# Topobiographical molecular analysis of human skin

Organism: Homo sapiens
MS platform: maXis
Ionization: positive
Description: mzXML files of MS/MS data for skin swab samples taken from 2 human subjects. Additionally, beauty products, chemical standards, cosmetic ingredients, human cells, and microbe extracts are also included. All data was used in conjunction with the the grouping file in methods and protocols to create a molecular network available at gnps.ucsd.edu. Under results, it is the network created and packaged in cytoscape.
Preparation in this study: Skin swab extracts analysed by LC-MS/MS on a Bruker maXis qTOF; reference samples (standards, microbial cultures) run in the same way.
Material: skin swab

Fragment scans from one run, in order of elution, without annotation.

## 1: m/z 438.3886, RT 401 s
127.1476:5 133.0862:24 151.0973:5 177.1129:12 183.2106:4 199.1284:6 239.1485:55 240.1538:6 421.3522:100 422.3558:22 423.3541:5

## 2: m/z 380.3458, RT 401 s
133.0848:27 134.0912:10 151.0989:11 155.1045:7 169.1956:9 170.1952:7 177.1129:12 195.1232:50 196.1248:12 257.2460:13 301.2732:10 319.2818:8 363.3111:100 364.3115:18

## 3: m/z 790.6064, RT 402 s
117.0933:11 133.0866:32 177.1125:28 221.1389:11 265.1612:11 309.1902:10 353.2170:11 441.2689:10 591.3536:17 693.4744:20 694.4703:12 773.5608:100 774.5660:32 775.5732:13

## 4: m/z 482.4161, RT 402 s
113.1328:4 133.0859:14 177.1117:17 199.1234:4 271.2622:7 283.1755:67 284.1784:6 465.3791:100 466.3830:32 467.3871:6

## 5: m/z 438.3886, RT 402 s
133.0858:27 134.0925:5 177.1118:11 183.2102:7 195.1236:4 239.1486:92 240.1520:17 241.1465:4 421.3532:100 422.3543:26 423.3549:12

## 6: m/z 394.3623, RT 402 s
107.0688:7 127.1490:8 133.0877:27 151.0968:11 177.1134:9 183.2083:9 195.1236:83 196.1264:9 334.2858:5 337.2842:6 377.3260:100 378.2892:5 378.3308:18 379.3316:5

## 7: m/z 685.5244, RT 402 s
111.1186:16 117.0934:21 133.0857:91 177.1121:50 183.2084:18 221.1373:21 265.1644:35 309.1919:23 315.2893:37 327.2051:16 353.2141:23 397.2466:16 503.3065:100 504.3112:15

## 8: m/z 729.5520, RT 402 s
133.0876:85 177.1131:86 183.2079:54 221.1390:100 265.1636:61 266.1675:52 271.2629:54 309.1920:46 315.2899:81 353.2183:37 441.2696:38 547.3375:90 686.5253:30 727.4627:32

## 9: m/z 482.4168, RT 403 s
133.0862:14 177.1120:18 183.2104:9 221.1390:9 271.2648:7 283.1751:73 284.1773:10 315.2897:7 465.3784:100 466.3826:34 467.3828:7

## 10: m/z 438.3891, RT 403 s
133.0862:26 177.1124:15 183.2121:4 239.1491:94 240.1517:10 421.3525:100 422.3559:25

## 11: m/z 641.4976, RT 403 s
133.0856:55 177.1107:55 183.2108:20 221.1385:47 271.2620:31 315.2920:29 325.1978:89 326.2002:33 337.1052:100 341.1721:52 353.2190:22 371.2262:22 459.2762:64 460.2842:28

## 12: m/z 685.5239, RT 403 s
133.0852:72 161.1211:19 177.1107:100 183.2125:22 221.1362:29 265.1640:40 271.2625:26 283.1743:23 309.1889:41 315.2892:31 397.2429:25 503.3052:90 504.3066:25 641.4763:18

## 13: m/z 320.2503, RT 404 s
145.0856:100 146.0894:12 201.1484:56 202.1501:7 219.1608:4 238.0932:5 247.1531:5 303.2158:8 318.2050:10 318.7050:6

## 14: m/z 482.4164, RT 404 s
133.0853:25 177.1127:14 183.2088:7 221.1381:5 283.1756:66 284.1787:14 465.3777:100 466.3814:24 467.3889:5

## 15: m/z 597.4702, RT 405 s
133.0856:80 134.0896:16 135.1001:14 177.1127:100 183.2099:13 221.1372:32 227.2364:16 271.2625:42 315.2869:24 327.2030:19 409.3087:13 415.2542:90 465.3618:19 509.4042:13

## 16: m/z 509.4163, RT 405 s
127.1480:6 133.0858:62 161.1184:6 177.1137:42 183.2094:19 221.1390:20 227.2345:7 239.1484:8 265.1636:11 271.2641:11 283.1776:8 315.2895:10 327.2023:100 328.2049:19

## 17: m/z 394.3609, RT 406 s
127.1480:5 133.0869:15 134.0894:5 151.0957:5 177.1119:9 183.2081:4 195.1233:100 196.1269:9 377.3264:77 378.3302:15 379.3315:5

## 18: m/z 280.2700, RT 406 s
95.0861:28 114.0908:24 123.1178:35 125.0975:29 133.1014:23 149.0231:34 151.1492:34 154.1211:19 165.1642:28 179.1429:24 245.2274:95 246.2296:29 263.2378:100 264.2402:36

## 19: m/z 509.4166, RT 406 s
133.0866:51 176.0973:9 177.1127:43 183.2124:14 221.1372:31 227.2320:11 239.1504:9 265.1646:14 271.2619:12 283.1751:13 315.2893:19 327.2005:100 328.2066:15 421.3501:11

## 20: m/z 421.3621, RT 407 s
127.1492:6 133.0854:53 134.0899:5 135.1038:5 141.1644:4 151.0957:8 177.1137:20 178.1169:5 183.2092:6 195.1217:10 227.2361:4 239.1488:100 240.1516:18

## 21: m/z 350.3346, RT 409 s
113.1327:6 133.0865:13 151.0968:100 152.0989:6 333.2998:28 334.3042:11

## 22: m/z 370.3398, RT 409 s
106.0501:10 106.0865:100 109.1020:9 143.9996:9 228.0499:11 302.6878:12 309.2788:38 311.3341:11 325.3205:10 342.0514:10 352.3281:12 354.3699:17 355.3717:13 368.4222:15

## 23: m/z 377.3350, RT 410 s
107.0715:8 111.1194:8 127.1479:9 133.0858:44 151.0977:9 177.1127:19 183.2088:10 195.1227:100 196.1267:14 217.1491:5 337.1050:5 375.2999:5

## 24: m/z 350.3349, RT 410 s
127.1481:5 133.0856:18 151.0963:100 152.1008:8 183.2086:8 333.2974:42 334.3059:6

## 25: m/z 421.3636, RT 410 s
128.1516:6 133.0863:58 134.0865:10 151.0979:8 159.1191:6 177.1130:30 178.1173:10 182.0809:8 183.2101:9 195.1164:11 213.1393:6 219.0312:6 239.1490:100 240.1511:18

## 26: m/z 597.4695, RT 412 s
117.0922:17 127.1482:15 133.0847:100 177.1130:42 221.1365:39 227.2340:15 271.2594:13 283.1749:18 315.2869:19 316.2925:19 327.1976:15 371.2320:14 415.2545:84 416.2621:17

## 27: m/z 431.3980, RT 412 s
107.0854:14 119.0863:12 145.1006:13 166.1012:12 209.1209:10 297.2561:15 333.2940:12 395.3682:42 396.3757:15 397.3727:12 411.3604:14 413.3774:100 414.3795:37 429.3669:11

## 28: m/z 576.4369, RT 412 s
95.0142:5 105.0696:9 143.0921:5 159.1167:8 160.1194:6 161.1316:6 337.0997:7 365.1345:6 395.3639:25 396.3718:7 413.3791:100 414.3818:29 556.4548:9 558.4183:6

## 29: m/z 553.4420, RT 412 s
133.0867:87 134.0888:13 177.1111:39 178.1161:11 183.2106:23 221.1385:21 227.2340:11 271.2611:24 315.2916:13 371.2272:100 372.2300:27 465.3821:11 527.9867:9 551.3419:10

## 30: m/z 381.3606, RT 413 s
105.0698:82 111.1174:55 117.0701:68 119.0855:65 133.1040:39 137.1288:39 145.1003:100 147.1170:56 159.1165:91 173.1328:41 213.1646:61 241.1942:54 255.2073:37 262.2614:46

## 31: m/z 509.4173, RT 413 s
133.0851:55 134.0909:9 177.1128:35 183.2133:11 221.1373:13 239.1461:14 271.2650:11 283.1773:11 315.2877:19 327.2025:100 328.2028:14 329.2066:8 453.3395:8 455.3624:8

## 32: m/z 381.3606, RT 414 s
93.0687:33 121.1029:40 133.1016:59 145.1021:100 159.1158:85 160.1238:36 163.1438:31 173.1306:31 175.1464:33 185.1315:38 195.1234:38 241.1951:52 261.2553:38 315.3074:41

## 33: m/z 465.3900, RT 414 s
117.0921:8 127.1465:7 133.0854:47 177.1121:46 183.2088:19 195.1244:12 221.1405:15 227.2345:7 239.1503:10 271.2643:6 283.1747:100 284.1795:19 285.1777:6 315.2812:8

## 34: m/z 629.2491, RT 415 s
105.0335:94 111.1173:45 147.1227:53 163.0755:58 165.0824:51 261.1082:49 273.0753:51 315.2261:49 325.1984:83 337.1041:100 338.1066:55 341.1620:47 448.2694:53 627.3589:49

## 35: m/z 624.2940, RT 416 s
105.0346:19 149.0583:11 163.0763:100 164.0788:23 221.1173:18 311.2538:11 337.1033:25 338.1047:8 369.1358:22 427.3531:17 445.3607:8 445.3679:11 608.2603:8 621.4404:18

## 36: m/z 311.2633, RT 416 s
95.0897:89 133.1029:81 139.1571:85 143.1134:85 149.0569:85 165.0876:85 185.1252:96 186.0949:100 211.1701:93 247.2246:93 254.0980:85 271.2646:96 291.2004:85 295.1699:85

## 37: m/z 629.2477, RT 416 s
105.0343:57 163.0755:96 164.0773:87 195.1141:49 222.1190:51 255.2332:59 261.1112:87 262.1100:46 325.1967:65 337.1056:100 338.1071:57 400.3599:53 427.3602:78 627.4385:49

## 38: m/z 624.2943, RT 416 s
105.0338:36 163.0755:100 164.0794:10 221.1141:25 255.2308:9 337.1060:22 338.1093:13 369.1368:12 399.3655:6 427.1739:9 427.3572:18 428.3558:6 445.3702:9 620.4249:5

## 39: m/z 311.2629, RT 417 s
149.1408:75 155.1094:82 159.0289:75 181.1618:89 189.1204:79 193.1583:93 211.1787:75 256.1749:68 272.2840:75 275.2716:64 293.9209:100 309.1326:64

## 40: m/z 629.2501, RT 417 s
105.0318:42 163.0770:100 164.0778:57 165.0768:55 236.1400:33 261.1102:59 315.2933:33 337.1079:34 344.8812:37 353.1904:36 427.3557:39 436.8968:35 623.2870:39 627.4158:35

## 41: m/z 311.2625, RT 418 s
103.0737:51 107.0804:51 109.1020:100 111.0796:51 124.0835:62 135.0494:59 139.0164:51 153.9873:51 168.9809:77 185.0170:69 237.2259:64 276.2815:69 282.1886:56 293.2397:64

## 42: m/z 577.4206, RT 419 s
95.0859:6 107.0491:6 267.1678:8 285.1723:14 303.1846:21 304.1886:5 326.2032:6 385.2163:5 397.3456:62 398.3496:22 415.3602:11 416.3566:9 495.3721:14 575.4133:100

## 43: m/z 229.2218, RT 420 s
103.0755:100 104.0819:18 109.1003:34 111.0818:16 117.0898:34 121.0996:25 123.1170:16 127.1139:23 131.1059:35 139.1099:35 149.1347:28 153.1268:24 173.1537:31 191.1758:27

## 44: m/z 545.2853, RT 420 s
142.9366:100 163.0711:63 179.1445:55 230.1656:60 252.9016:55 271.1110:55 294.1394:68 303.1585:60 337.2757:75 425.2439:58 441.3119:60 467.3190:60 491.3618:83 543.3187:68

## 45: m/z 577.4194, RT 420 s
133.0892:9 267.1870:11 285.1727:9 303.1858:12 337.1017:11 358.7612:8 365.1350:13 397.3498:43 398.3523:19 407.3029:8 495.3730:8 513.3721:10 575.4120:100 577.4155:20

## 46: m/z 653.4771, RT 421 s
133.0867:11 311.2908:5 337.1053:100 338.1064:21 365.1328:13 366.1365:5 372.9993:4 492.2840:4 644.9434:9 645.4493:10 645.9459:5 647.9163:6 651.3970:4 651.4343:8

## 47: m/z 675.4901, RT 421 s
163.0787:8 221.1434:7 292.2024:7 315.1219:10 332.1491:8 337.1048:72 357.2339:7 365.1362:100 366.1375:14 387.2385:9 417.6522:8 614.3158:7 630.4059:9 673.5264:8

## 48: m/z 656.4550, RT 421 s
117.0912:16 133.0887:29 177.1137:13 333.1897:15 339.2187:11 365.1389:25 366.1365:14 639.4588:12 644.9446:13 645.4409:12 653.4638:100 653.9653:63 654.4678:42 656.4478:77

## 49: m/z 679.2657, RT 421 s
133.0897:7 236.2135:8 289.1651:11 318.7025:7 337.1028:74 338.1138:25 365.1374:100 366.1390:33 372.6538:7 460.3900:7 483.3740:7 512.7585:7 666.9584:7 677.4813:9

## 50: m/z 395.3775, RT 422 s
131.0862:11 133.0860:28 139.1479:8 145.1002:20 146.1057:7 159.1183:7 173.1325:8 177.1133:9 183.2107:7 195.1234:100 196.1253:12 377.3259:61 378.3278:18 393.3473:8

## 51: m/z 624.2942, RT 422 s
105.0347:38 133.0853:9 163.0758:100 164.0789:20 221.1170:31 337.1078:7 369.1358:8 427.1794:4 621.4352:4

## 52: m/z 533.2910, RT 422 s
159.1168:15 189.1097:13 262.2442:13 329.2124:18 342.1876:15 406.1318:21 419.1539:23 433.1541:100 434.1577:46 446.1213:13 447.1805:37 448.1746:16 531.3345:20 531.3802:45

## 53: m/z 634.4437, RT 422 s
133.0891:16 144.0757:12 184.0772:12 221.1375:15 261.1121:20 337.1049:25 410.1206:12 622.9377:24 630.2362:13 631.2444:23 631.4468:100 631.9502:67 632.2382:12 632.4486:44

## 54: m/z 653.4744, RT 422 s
133.0893:11 143.1064:11 293.1514:10 337.1042:100 338.1099:40 339.1107:11 355.2825:13 365.1373:53 366.1373:27 543.2786:12 651.3500:14 651.3989:11 651.4387:10 653.4677:13

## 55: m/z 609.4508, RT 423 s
105.0360:35 133.0854:46 163.0766:100 164.0786:22 177.1117:17 221.1177:47 295.1940:14 377.2119:15 395.3656:93 396.3688:29 411.3636:22 447.3916:23 531.3834:34 600.9243:31

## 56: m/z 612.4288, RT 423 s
133.0871:15 177.1131:13 337.1016:12 377.2133:16 395.3661:100 396.3709:42 397.3698:14 411.3656:13 600.9167:22 601.4245:13 603.3980:18 609.4354:80 609.9389:71 610.4435:28

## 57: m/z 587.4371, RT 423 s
133.0859:56 212.1334:24 256.2626:34 311.2517:26 377.2141:34 413.2815:36 481.3012:24 578.9117:100 579.4127:93 579.9165:28 581.3796:26 582.3900:37 584.4625:27 585.3638:25

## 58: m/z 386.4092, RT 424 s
95.0887:7 96.0890:7 105.0708:7 109.0979:7 143.9448:6 155.9824:6 216.1835:6 266.2519:6 324.3552:6 338.3750:7 350.3786:16 352.4026:7 368.3869:100 369.3924:32

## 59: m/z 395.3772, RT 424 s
91.0539:34 125.1321:30 129.0696:30 133.0858:33 133.1009:32 145.1021:43 159.1180:63 173.1326:39 195.1226:100 196.1273:24 199.1454:27 241.1974:26 275.2709:33 377.3245:57

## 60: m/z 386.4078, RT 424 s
107.0825:6 109.1082:5 112.0856:5 179.1791:5 230.1625:6 262.1282:6 324.3599:11 350.3782:13 368.3883:100 369.2417:8 369.3899:36 370.3881:15 381.7044:5 384.3139:6

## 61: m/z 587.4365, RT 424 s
124.0767:30 133.0902:68 159.1028:32 177.1166:46 293.1750:30 393.7978:29 509.4076:29 539.3510:30 578.9092:46 579.4099:100 581.4009:58 581.8822:32 585.4346:55 585.4809:33

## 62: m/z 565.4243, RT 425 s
124.0801:12 133.0873:15 177.1127:19 294.2893:13 327.7816:13 377.2185:34 400.2036:12 421.2332:14 556.8983:100 557.3940:73 557.9070:34 559.3715:53 563.3448:12 563.3764:18

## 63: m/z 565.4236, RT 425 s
124.0791:9 133.0844:22 177.1118:11 329.3085:9 377.2124:11 461.2647:9 487.3629:8 556.8982:100 557.4003:38 557.8998:34 558.3975:9 559.3688:25 559.8682:12 563.3905:14

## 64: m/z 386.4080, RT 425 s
118.9096:4 125.1333:4 187.1407:4 292.9096:5 324.3687:6 336.1567:5 338.3749:4 339.3833:5 351.3602:6 368.3880:100 369.3908:28 370.3921:6 378.2126:5 379.1837:5

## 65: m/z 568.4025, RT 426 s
133.0859:8 377.2079:7 427.2942:8 487.3551:7 545.8301:7 556.8975:34 557.3991:24 557.8995:13 559.3717:13 559.8803:8 564.8002:10 565.4099:100 565.9125:81 566.4139:34

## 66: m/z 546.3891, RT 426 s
133.0863:12 177.1118:9 376.2084:9 377.2141:7 439.2512:8 527.3651:7 534.8839:43 535.3858:38 535.8864:20 537.3599:35 537.8619:23 543.3964:78 543.9001:100 544.4016:50

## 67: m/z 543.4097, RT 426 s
133.0857:17 177.1126:11 221.1391:13 285.2742:11 333.1931:8 377.2184:8 436.7791:18 439.2470:11 527.3631:9 534.8837:100 535.3807:57 535.8887:23 537.3581:36 537.8654:17

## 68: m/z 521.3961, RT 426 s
102.0679:10 133.0855:17 177.1124:6 305.7481:7 414.7633:9 415.2650:9 417.2390:6 512.8694:100 513.3749:67 513.8713:19 514.3693:7 515.3500:36 515.8502:26 516.3474:9

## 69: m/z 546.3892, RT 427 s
133.0855:14 378.2185:9 467.3482:12 529.3795:8 534.8812:50 535.3807:23 535.8821:27 536.3879:8 537.3617:26 537.8627:17 543.3975:64 543.9012:100 544.3956:29 544.5442:9

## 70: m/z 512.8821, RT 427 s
124.0813:41 133.0840:100 177.1092:64 221.1389:58 265.1678:46 286.2753:66 333.1924:66 353.2330:46 395.2296:45 406.2443:74 414.7540:70 417.2317:57 504.8543:66 511.3405:53

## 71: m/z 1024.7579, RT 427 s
111.0461:87 191.0723:77 228.9636:80 298.1252:77 331.1884:73 349.2111:80 385.1772:73 437.2086:73 441.3340:80 502.0900:80 740.5320:87 859.4783:77 986.4363:77 1007.7568:100

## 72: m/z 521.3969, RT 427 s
102.0649:6 133.0853:11 177.1114:7 327.7586:7 329.3011:6 414.7595:7 415.2615:6 417.2353:10 512.8704:100 513.3725:60 513.8712:20 514.3753:6 515.3485:36 515.8474:19

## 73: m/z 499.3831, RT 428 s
102.0700:7 133.0866:15 177.1131:13 384.2314:5 392.7490:10 395.2300:7 482.3395:5 490.8584:100 491.3593:53 491.8654:19 492.3571:6 493.3346:34 493.8368:22 494.3310:5

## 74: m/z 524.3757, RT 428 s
133.0863:29 177.1124:11 232.1303:12 371.7828:12 417.2493:13 512.8689:58 513.3712:35 513.8699:30 515.3487:56 515.8502:24 516.3541:16 521.3853:100 521.8845:94 522.3868:42

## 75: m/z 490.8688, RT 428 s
102.0669:39 133.0852:100 177.1137:35 221.1364:27 243.1469:50 252.1683:31 329.2979:31 349.7723:37 384.2372:36 384.7343:31 392.7500:31 453.3347:31 455.3523:27 482.3410:87

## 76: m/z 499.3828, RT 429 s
133.0860:29 134.0892:16 177.1117:12 285.2781:12 392.7480:11 393.2501:8 482.3843:15 490.8580:100 491.3596:58 491.8627:32 492.3624:10 493.3358:43 493.8347:41 494.3406:8

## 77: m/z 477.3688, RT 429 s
133.0856:19 177.1114:9 221.1433:6 362.2197:8 370.7347:6 373.2132:12 460.3303:6 468.8446:100 469.3473:52 469.8475:22 470.3482:7 471.3217:41 471.8248:25 472.3208:12

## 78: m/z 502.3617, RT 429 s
142.0831:17 254.1425:24 392.7515:17 482.3851:63 483.3912:43 490.8594:84 491.3586:69 491.8583:19 492.3594:19 493.3333:100 493.8385:48 499.3706:82 499.8733:99 500.3747:57

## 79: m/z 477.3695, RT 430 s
133.0851:9 177.1145:6 370.7345:11 371.2364:11 377.2139:8 388.8422:5 460.3325:7 468.8448:100 469.3448:44 469.8515:14 470.3495:13 471.3226:27 471.8261:16 472.3141:6

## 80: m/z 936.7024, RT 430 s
95.0529:43 117.0984:43 177.1110:67 317.1672:41 323.1366:41 339.2515:57 428.3449:49 466.3430:41 515.3638:51 650.2986:53 707.8428:53 756.4697:41 919.6561:100 920.6533:74

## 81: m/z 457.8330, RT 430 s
133.0859:24 177.1117:12 188.1033:11 351.1963:30 352.2011:10 438.3184:17 446.8309:84 447.3329:53 447.8322:20 449.3087:100 449.8119:51 450.3119:12 455.3449:28 455.8482:21

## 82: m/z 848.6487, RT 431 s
133.0865:27 175.0965:11 177.1099:25 221.1410:17 263.1440:13 285.2782:33 309.1912:31 329.3063:23 373.3282:12 397.2395:12 441.2676:14 635.3831:12 831.6046:100 832.6041:53

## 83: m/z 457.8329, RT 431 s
133.0870:18 188.1039:17 199.1254:17 276.1534:17 421.3459:18 439.3435:16 446.8331:100 447.3312:28 447.8312:36 449.3123:96 449.8103:29 450.3134:32 455.3478:28 455.8470:36

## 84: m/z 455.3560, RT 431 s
117.0911:9 133.0862:11 232.1362:10 245.2271:16 325.2920:11 348.7239:20 351.6973:11 439.3605:16 446.8320:100 447.3312:27 447.8319:10 449.3088:54 449.8148:17 453.3192:20

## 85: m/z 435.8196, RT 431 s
133.0861:9 221.1369:7 329.1847:13 401.3411:9 417.3318:12 418.3381:6 424.8188:37 425.3171:28 425.8170:19 427.2962:100 427.7976:27 428.3017:13 433.3285:11 433.8329:9

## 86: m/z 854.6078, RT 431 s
161.0562:17 190.0238:14 224.1335:16 331.3258:14 360.2084:14 403.1481:13 427.1943:19 833.6184:19 837.9141:15 838.2192:14 850.6359:100 851.5499:14 851.6321:70 852.6360:24

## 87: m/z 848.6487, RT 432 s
89.0607:10 133.0849:34 167.1149:10 177.1103:23 221.1377:15 241.2532:11 265.1620:13 266.1666:15 285.2771:26 329.3016:11 353.2085:12 831.6031:100 832.6069:50 846.5226:12

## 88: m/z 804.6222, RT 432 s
133.0848:15 177.1112:26 221.1406:8 241.2520:9 265.1634:12 285.2796:11 311.1879:10 329.2008:11 397.2396:11 441.2718:8 481.2689:8 787.5780:100 788.5851:57 789.5878:18

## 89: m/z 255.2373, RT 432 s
91.0524:24 109.1026:26 121.1021:28 123.1176:38 125.0961:35 135.1169:57 139.1126:44 149.1320:39 153.1279:34 163.1494:38 167.1420:32 219.2100:100 220.2124:42 237.2227:53

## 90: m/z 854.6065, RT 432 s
125.0964:41 133.1167:37 141.1177:42 174.1213:35 187.0726:44 311.1934:46 427.2111:37 429.3988:39 689.4756:37 850.5330:42 850.6419:100 851.6511:63 852.4969:41 852.6511:39

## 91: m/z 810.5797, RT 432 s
105.0722:13 221.1402:16 265.1692:14 317.7091:14 353.2653:19 427.2127:18 479.3446:43 480.3396:14 772.5436:14 789.5743:17 806.6112:100 807.5160:15 807.6103:88 808.6062:28
